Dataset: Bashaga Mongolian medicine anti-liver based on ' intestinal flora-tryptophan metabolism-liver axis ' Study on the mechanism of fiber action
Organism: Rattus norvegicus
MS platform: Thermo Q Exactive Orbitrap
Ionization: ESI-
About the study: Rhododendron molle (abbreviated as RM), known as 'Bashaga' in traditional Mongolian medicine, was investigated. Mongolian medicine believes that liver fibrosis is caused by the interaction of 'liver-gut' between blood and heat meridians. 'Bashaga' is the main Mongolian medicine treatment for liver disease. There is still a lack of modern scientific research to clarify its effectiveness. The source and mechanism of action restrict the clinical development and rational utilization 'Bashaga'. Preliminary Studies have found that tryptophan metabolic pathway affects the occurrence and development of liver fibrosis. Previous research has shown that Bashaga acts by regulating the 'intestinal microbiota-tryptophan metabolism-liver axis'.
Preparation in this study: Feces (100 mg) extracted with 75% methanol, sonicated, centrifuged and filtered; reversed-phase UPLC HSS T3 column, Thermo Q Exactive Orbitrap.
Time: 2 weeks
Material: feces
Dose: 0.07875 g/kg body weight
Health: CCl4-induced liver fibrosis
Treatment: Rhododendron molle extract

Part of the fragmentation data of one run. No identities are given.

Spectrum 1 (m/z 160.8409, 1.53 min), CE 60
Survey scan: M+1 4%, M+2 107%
50.9292:5
61.9867:11
62.9388:5
118.0282:7
125.8722:8
150.8205:6
160.8413:100

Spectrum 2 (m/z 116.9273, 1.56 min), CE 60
99.9244:100
100.9246:9
116.9272:16

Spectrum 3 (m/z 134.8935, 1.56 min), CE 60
79.9557:30
98.0124:24
99.9243:100

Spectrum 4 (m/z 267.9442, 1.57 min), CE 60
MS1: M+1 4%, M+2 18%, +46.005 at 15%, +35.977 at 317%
66.0260:49
79.9559:65
83.0935:51
122.8925:100
148.9093:67
222.1607:59

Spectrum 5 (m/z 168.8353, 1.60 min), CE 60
61.9869:100
79.9558:10
104.9266:2
122.8929:92

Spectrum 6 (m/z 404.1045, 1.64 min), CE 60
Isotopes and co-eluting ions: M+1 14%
61.9869:100
66.9815:4
159.9125:6
185.1826:5
297.8210:5
335.9647:5

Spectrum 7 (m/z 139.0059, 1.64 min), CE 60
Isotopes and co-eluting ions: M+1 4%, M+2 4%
59.9587:3
79.9559:100
80.9637:5
94.9154:7
133.0159:3
139.0055:3

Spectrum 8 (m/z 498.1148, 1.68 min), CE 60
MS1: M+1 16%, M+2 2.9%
125.8376:80
134.0464:89
186.0031:81
259.2072:96
270.7190:86
319.1550:100

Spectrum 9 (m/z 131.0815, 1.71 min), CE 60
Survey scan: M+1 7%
61.1128:54
61.9868:91
64.3134:63
71.6834:62
76.3852:58
80.7677:57
91.3169:66
92.3419:100
120.7609:59

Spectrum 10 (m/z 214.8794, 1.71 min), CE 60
61.9869:100
103.9191:2
122.8928:97
123.8934:2
144.0080:6
150.0051:1

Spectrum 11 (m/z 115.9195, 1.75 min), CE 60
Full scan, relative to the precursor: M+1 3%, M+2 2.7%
97.9300:1
99.9244:100
115.9193:3

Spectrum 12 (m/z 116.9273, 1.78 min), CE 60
99.9244:100
100.9245:10
116.9272:15

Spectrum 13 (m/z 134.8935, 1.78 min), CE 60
63.1790:64
68.5362:81
92.3432:100

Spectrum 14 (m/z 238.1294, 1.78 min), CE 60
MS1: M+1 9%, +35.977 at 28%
56.2726:23
66.1455:23
66.7108:24
76.2191:24
79.9558:100
80.9638:46
84.8176:22
92.3445:30
93.1970:25
118.7257:23

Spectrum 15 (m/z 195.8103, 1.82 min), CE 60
61.9869:33
79.9560:2
96.9587:2
103.9189:100
104.9192:2
152.8941:2

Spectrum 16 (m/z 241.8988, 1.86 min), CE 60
61.9869:18
103.9188:100
104.9193:2

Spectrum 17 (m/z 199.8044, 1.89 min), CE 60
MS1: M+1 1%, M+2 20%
61.9869:100
70.7831:4
81.2081:5
92.3402:6
92.3455:5
114.9501:21
130.2169:5
138.3636:6

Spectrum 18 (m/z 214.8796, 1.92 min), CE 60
61.9869:86
99.9244:2
103.9189:5
122.8929:100
125.8721:2
144.0079:3
162.9429:1
201.0954:1

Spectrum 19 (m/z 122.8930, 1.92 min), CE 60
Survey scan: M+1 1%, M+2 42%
53.1283:41
62.9743:45
64.2191:50
73.4936:53
87.9236:100
91.7109:56
92.3406:57

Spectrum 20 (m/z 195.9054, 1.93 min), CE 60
61.9869:26
96.9587:2
103.9189:100
104.9194:2
152.8940:2

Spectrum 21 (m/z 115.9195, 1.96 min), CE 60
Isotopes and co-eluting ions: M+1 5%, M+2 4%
97.9298:2
99.9244:100
115.9192:2

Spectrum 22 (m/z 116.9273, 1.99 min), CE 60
99.9244:100
100.9245:9
116.9272:15

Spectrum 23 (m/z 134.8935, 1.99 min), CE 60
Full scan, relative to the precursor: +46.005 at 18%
50.5984:64
59.3811:66
61.0803:69
61.3189:70
65.1564:74
82.5738:75
93.4773:77
111.1580:100

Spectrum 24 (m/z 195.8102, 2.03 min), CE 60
61.9869:23
96.9585:2
103.9189:100
104.9192:1
152.8940:2

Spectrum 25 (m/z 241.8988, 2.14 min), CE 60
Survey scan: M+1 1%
61.9869:21
103.9188:100
104.9190:1

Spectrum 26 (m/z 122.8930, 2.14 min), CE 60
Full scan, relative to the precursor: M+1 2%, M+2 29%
51.2727:41
57.3851:53
57.6575:43
57.7926:42
87.9236:100
87.9661:60
91.0377:50
103.7310:55

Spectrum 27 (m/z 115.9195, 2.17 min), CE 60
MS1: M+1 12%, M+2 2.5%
97.9297:2
99.9244:100

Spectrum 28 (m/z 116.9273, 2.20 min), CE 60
99.9243:100
100.9244:8
116.9272:17

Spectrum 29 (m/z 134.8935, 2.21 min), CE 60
52.3574:70
55.8117:76
63.2667:73
71.3563:73
82.8103:84
92.3394:100
101.6070:95

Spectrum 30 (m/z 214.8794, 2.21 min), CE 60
61.9869:56
103.9188:4
122.8929:100
123.8933:2
144.0078:3

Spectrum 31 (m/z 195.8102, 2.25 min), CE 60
61.9869:26
96.9588:1
103.9189:100
104.9194:2
152.8943:1

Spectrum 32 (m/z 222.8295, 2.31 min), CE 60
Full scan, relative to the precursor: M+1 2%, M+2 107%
61.9869:100
94.0281:4
102.9311:21
180.9200:4
201.1098:5

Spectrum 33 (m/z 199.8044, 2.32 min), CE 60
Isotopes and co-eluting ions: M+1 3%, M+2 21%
56.8947:4
61.9869:100
87.0146:4
99.9246:4
114.9502:7
186.0997:4

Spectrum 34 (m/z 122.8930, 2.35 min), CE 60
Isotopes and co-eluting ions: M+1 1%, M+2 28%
51.1833:41
74.7323:46
79.8864:52
83.4763:52
85.5141:49
87.9236:100
92.3401:53
92.3453:53
103.0442:59

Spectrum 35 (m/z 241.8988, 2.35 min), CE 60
61.9869:19
103.9188:100
104.9189:1

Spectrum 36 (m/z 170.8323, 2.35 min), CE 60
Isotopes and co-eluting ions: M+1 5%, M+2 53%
57.9525:4
61.9869:100
99.9242:19
114.9501:5
124.8899:42
131.1223:5

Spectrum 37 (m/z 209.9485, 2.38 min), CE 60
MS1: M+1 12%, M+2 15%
61.9869:100
72.0304:3
73.2838:3
73.5845:4
78.4620:3
80.9036:4
88.2082:3
88.3122:4
92.3441:4

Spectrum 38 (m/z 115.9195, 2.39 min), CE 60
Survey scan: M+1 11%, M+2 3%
97.9299:1
99.9244:100
115.9192:1

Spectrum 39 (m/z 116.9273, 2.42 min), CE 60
99.9244:100
100.9245:9
116.9272:16

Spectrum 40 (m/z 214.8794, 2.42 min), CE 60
61.9869:94
99.9243:1
103.9189:5
122.8929:100
123.8933:1
144.0079:3

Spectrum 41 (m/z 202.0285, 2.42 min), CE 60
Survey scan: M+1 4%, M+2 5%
61.9868:24
79.9559:100
80.9636:21
94.9914:6
99.9247:6
122.0730:4
129.1316:4

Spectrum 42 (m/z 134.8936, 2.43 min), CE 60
65.0131:13
92.0238:66
107.0350:100
110.1035:15

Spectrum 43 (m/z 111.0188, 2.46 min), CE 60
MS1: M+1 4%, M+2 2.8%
111.0188:100

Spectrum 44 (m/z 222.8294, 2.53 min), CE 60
61.9869:100
62.0414:6
94.1228:7
102.9315:23

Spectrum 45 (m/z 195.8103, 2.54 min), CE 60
61.9869:26
96.9587:2
103.9188:100
104.9193:1
152.8941:1

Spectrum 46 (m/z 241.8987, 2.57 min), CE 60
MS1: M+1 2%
61.9869:20
103.9188:100
104.9191:1

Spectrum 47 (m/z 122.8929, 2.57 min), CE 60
50.6179:51
64.7853:54
87.9240:100

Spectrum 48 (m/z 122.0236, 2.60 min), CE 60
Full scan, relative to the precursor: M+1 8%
62.0779:75
68.7453:78
75.5001:96
91.6997:81
93.4790:74
100.0324:100
105.6860:81
115.1592:94

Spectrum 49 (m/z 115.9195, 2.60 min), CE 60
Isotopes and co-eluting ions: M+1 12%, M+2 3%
97.9299:3
99.9244:100
115.9191:1

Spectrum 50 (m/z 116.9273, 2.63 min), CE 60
99.9244:100
100.9246:8
116.9272:15

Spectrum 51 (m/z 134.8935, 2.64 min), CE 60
70.0817:87
81.0689:89
107.0347:100
107.1462:98

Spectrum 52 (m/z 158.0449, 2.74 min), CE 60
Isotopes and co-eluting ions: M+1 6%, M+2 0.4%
81.0207:10
82.0283:99
96.0441:100
107.9703:6
109.9156:7
128.0341:27

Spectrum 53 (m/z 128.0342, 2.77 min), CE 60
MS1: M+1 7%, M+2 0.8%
52.5250:69
57.4222:72
57.9888:68
68.1753:74
78.6193:79
92.3413:100
94.2516:80

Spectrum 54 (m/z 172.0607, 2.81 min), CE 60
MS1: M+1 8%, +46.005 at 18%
57.0332:44
64.0487:20
84.0439:100
99.9244:72

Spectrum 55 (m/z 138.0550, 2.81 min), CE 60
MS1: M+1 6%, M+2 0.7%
53.4501:20
55.5853:27
72.9831:23
73.6353:25
92.3414:44
93.0332:25
108.0440:100
124.4614:31
124.4702:25

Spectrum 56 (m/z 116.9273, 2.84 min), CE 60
73.0279:2
99.9244:100
100.9244:9
116.9271:15

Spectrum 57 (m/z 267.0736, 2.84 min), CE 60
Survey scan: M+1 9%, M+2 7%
79.9558:50
80.9636:49
89.8988:10
108.0190:100
108.0439:44
151.0248:19

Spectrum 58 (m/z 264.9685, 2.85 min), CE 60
55.1239:7
55.4508:7
62.1384:8
65.1714:7
79.9557:47
80.9637:100
90.7168:8
151.2693:8
184.8418:8
192.2897:8

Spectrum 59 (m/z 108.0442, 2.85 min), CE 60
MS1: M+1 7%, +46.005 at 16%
52.4616:23
61.6303:16
74.1033:19
80.7916:25
85.7732:22
100.3893:20
108.0441:100

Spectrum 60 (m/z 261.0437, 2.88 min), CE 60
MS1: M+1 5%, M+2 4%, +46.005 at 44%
79.9559:100
80.9635:25
129.1344:4
200.1279:4

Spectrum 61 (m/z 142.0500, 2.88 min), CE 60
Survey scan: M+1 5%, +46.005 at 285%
52.3371:82
55.9097:100
59.0946:86
67.8047:82
111.3626:90

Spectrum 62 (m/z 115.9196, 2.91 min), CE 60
97.9300:2
99.9244:100
115.9195:2

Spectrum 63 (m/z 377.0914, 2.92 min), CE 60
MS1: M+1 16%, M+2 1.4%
53.0805:4
61.9871:9
79.9558:23
80.9637:100
210.9758:6
259.1372:4

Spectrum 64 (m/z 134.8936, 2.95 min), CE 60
64.9609:10
65.0130:60
66.0083:16
92.0241:100
99.9243:56
116.8797:13

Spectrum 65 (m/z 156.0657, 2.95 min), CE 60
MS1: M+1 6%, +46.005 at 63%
55.1903:14
60.1099:12
61.9869:100
68.3330:13
70.9941:14
71.7640:13

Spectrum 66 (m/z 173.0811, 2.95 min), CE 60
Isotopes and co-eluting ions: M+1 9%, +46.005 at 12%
50.0059:40
54.9246:42
57.0331:100
60.9441:47
88.0395:43
99.9246:50
146.0005:49

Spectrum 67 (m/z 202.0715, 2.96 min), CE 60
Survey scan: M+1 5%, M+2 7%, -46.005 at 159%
59.0124:43
61.9869:100
93.9963:35
102.0535:43

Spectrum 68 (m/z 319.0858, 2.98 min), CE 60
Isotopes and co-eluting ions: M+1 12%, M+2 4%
61.9868:15
73.9432:6
79.9560:43
80.9638:100
82.0776:7
99.9246:8
107.9122:7
120.8406:7

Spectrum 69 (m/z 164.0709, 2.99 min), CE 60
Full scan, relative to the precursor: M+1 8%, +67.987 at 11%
57.9299:4
61.9869:100
72.0076:8
87.9237:5
108.0194:3

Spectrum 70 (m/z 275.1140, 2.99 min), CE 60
59.0122:15
64.9321:7
79.9558:53
80.9638:100
88.9674:8

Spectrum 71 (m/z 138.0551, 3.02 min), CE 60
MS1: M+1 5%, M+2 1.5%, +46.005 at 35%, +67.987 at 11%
50.7435:54
56.8879:55
65.3037:55
73.0102:56
80.2201:60
92.3411:68
94.0284:100

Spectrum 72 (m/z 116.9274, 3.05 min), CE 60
99.9244:100
100.9245:9
116.9272:15

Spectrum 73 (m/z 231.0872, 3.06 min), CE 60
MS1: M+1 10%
59.0124:43
71.0121:15
79.9561:100
80.9638:60
82.0285:12
85.0280:59
94.0283:13
99.9243:18
130.0858:13
176.9052:12

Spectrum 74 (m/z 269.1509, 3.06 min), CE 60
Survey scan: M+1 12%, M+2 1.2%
61.9865:35
79.9558:100
79.9678:38
96.9585:74
142.0151:45
199.1869:39
234.7306:51

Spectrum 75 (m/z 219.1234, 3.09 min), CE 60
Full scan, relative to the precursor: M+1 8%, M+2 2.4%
57.0331:14
59.0123:12
61.9869:14
71.0121:13
71.0488:100
79.9558:47
80.9638:21
88.0388:19
171.9017:12

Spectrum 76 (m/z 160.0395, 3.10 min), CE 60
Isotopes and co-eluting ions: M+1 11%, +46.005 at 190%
61.9869:100
104.0488:9
117.0333:7
131.0365:49
160.0385:24

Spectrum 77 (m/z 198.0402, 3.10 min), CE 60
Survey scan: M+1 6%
61.9869:100
74.0839:3
81.0205:5
82.0283:76
103.9189:5
112.0388:3
165.8492:3

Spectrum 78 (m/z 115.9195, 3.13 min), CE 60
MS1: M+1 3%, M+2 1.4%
97.9300:2
99.9244:100
100.9245:1
115.9195:3

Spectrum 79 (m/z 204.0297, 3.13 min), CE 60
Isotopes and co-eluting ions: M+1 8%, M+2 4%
79.9560:20
94.9916:29
109.1048:15
116.9758:22
131.0366:77
132.0438:55
159.0316:60
159.0552:100
160.0396:77
187.0581:16

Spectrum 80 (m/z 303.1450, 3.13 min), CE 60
79.1147:7
79.9558:75
80.9636:100
130.0860:7
151.8148:7
160.0390:8

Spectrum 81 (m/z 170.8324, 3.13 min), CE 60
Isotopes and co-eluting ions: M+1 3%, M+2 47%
54.3435:7
61.9869:100
63.9909:10
67.7210:9
69.3049:10
77.5795:8
92.3451:8
93.2086:10
112.4666:10
124.8901:83

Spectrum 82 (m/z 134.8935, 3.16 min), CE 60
65.0128:36
99.9243:100
134.8941:37

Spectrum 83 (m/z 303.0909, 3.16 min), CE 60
59.0124:4
79.9557:42
80.9637:100
91.9032:4
168.1760:5
272.0095:5

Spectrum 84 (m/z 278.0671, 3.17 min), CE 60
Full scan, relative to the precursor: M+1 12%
67.0360:15
79.9557:100
80.9636:76
81.0334:17
132.0441:16
144.0439:23
160.0394:31
174.0542:28

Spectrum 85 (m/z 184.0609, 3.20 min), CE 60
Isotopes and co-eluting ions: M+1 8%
59.0124:100
66.0334:9
84.0440:78
94.0285:12
97.0153:56
112.0390:57
124.0393:53
129.1492:9
140.0705:8

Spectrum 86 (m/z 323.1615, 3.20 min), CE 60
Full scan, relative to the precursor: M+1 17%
61.9869:23
79.9558:100
80.9637:47
96.9586:28
119.9698:11
122.0473:48
123.0549:80
149.0705:26
155.1854:12

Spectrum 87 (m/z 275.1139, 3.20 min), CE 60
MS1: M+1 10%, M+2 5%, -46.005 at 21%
79.9557:61
80.9638:62
92.0493:100
103.0407:13
108.9658:13
158.1059:14

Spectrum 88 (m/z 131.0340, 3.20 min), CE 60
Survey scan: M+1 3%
54.8643:54
55.7247:48
58.0265:52
59.9301:44
87.0438:100
129.3991:56

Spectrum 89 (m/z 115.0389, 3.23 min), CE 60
60.0450:2
97.9299:51
99.9243:100

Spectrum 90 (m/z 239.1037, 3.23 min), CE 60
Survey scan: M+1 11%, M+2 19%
66.0334:56
92.3423:100
97.2892:46
104.6610:48
121.0390:60
154.4683:60
186.9668:53
190.3109:54
192.7362:49
193.3615:53

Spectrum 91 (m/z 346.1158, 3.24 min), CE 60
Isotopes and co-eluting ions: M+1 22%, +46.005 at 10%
61.9869:35
79.9559:100
80.9637:66
118.0173:15
169.1384:15
272.2138:19
340.8560:19

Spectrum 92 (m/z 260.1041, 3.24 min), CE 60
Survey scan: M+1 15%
79.9558:100
80.9636:71
85.8838:19
87.9241:17

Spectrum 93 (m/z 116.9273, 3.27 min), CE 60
99.9244:100
100.9246:8
116.9272:17

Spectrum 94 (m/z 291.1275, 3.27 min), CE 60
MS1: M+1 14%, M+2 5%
79.9559:14
80.9637:100
122.1215:3
148.0509:4
217.8698:4
268.2324:3

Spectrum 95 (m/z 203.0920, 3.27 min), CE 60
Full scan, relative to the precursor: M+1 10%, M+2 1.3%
55.6912:44
71.0526:47
90.1680:54
92.3411:100
94.2430:49
108.0451:52
167.0079:53
185.6420:64
189.6070:61

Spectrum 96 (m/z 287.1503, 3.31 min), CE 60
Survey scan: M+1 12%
59.0123:11
75.0446:13
79.9559:100
80.9637:46
182.8033:15

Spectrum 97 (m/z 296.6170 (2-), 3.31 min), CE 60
65.1853:2
73.1146:2
79.9559:100
80.9637:17
96.9587:4
124.0063:4
317.5505:3
374.6635:3
393.3151:3
438.8760:3

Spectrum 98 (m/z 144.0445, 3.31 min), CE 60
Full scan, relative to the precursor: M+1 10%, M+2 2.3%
52.9005:21
57.9066:22
99.9242:54
115.9193:52
116.0489:42
118.0358:30
144.0444:100

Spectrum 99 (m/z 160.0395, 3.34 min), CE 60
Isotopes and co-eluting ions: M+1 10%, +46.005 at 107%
60.0446:1
61.9868:11
76.0672:2
89.0382:4
104.0492:11
131.0364:26
132.0441:14
133.0283:2
160.0394:100

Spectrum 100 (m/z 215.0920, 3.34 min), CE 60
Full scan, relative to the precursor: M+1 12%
59.0125:2
61.9870:92
79.9555:4
94.8815:2
99.9245:3
100.9217:3
119.9847:3
122.8928:100
144.0082:25
